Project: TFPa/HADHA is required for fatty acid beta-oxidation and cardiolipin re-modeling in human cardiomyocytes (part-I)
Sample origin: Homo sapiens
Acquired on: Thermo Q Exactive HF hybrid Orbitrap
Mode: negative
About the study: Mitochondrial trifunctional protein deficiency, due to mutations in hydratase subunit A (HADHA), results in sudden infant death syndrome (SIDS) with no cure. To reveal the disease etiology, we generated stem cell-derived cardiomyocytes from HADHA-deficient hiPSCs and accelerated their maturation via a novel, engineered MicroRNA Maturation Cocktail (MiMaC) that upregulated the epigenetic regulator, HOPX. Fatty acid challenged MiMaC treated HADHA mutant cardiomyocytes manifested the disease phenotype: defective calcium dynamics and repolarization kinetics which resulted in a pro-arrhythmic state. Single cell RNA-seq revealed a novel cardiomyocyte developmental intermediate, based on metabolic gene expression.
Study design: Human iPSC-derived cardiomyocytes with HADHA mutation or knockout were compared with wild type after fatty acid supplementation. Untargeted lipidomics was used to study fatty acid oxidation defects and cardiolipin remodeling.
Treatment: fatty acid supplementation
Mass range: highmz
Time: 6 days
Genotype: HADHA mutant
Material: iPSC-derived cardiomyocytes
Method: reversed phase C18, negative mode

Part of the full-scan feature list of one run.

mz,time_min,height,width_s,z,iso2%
1296.8855,8.71,7.0e4,6,1,35
1586.9842,8.71,5.9e4,4,1,-
1396.9344,8.71,4.9e4,6,-,-
1546.9808,8.71,4.7e4,5,1,-
1688.0053,8.71,4.0e4,4,1,56
1270.8681,8.71,3.9e4,6,1,42
1663.9687,8.71,3.7e4,9,-,-
1666.9382,8.71,3.6e4,5,-,-
1591.9901,8.71,3.5e4,5,1,-
1455.9748,8.71,2.7e4,4,1,-
1479.9043,8.71,2.6e4,4,1,68
1443.9314,8.71,2.5e4,5,1,-
1668.9465,8.71,2.2e4,7,-,-
1613.9721,8.71,1.8e4,3,-,-
1501.7868,8.71,1.8e4,4,1,-
1705.9693,8.71,1.7e4,6,-,-
1723.9345,8.71,1.6e4,4,1,-
1630.9476,8.72,1.7e4,2,-,-
1564.8825,8.73,1.7e4,4,-,-
1627.9531,8.74,2.3e4,2,-,-
1551.9382,8.75,3.2e4,3,-,-
1691.9509,8.75,1.5e4,2,-,-
1506.9239,8.75,1.1e5,5,-,-
1680.9642,8.75,2.3e4,3,-,-
1508.9210,8.76,5.1e4,5,-,-
1598.9508,8.76,4.4e4,5,-,-
1512.9648,8.76,2.8e4,5,-,-
1587.9233,8.76,2.7e4,3,-,-
1311.8675,8.76,2.6e4,5,-,-
1697.9408,8.76,2.1e4,2,-,-
1629.9230,8.76,2.1e4,4,-,-
1483.9961,8.76,1.6e4,2,-,-
1413.3635,8.77,2.5e4,3,-,-
1662.9746,8.77,2.1e4,2,-,-
1719.9769,8.77,2.0e4,2,-,-
1411.9870,8.77,1.9e4,2,-,-
1707.9578,8.77,1.9e4,3,-,-
1594.9255,8.77,1.7e4,2,-,-
1529.9500,8.77,1.1e5,5,1,-
1614.9411,8.77,1.1e5,5,-,-
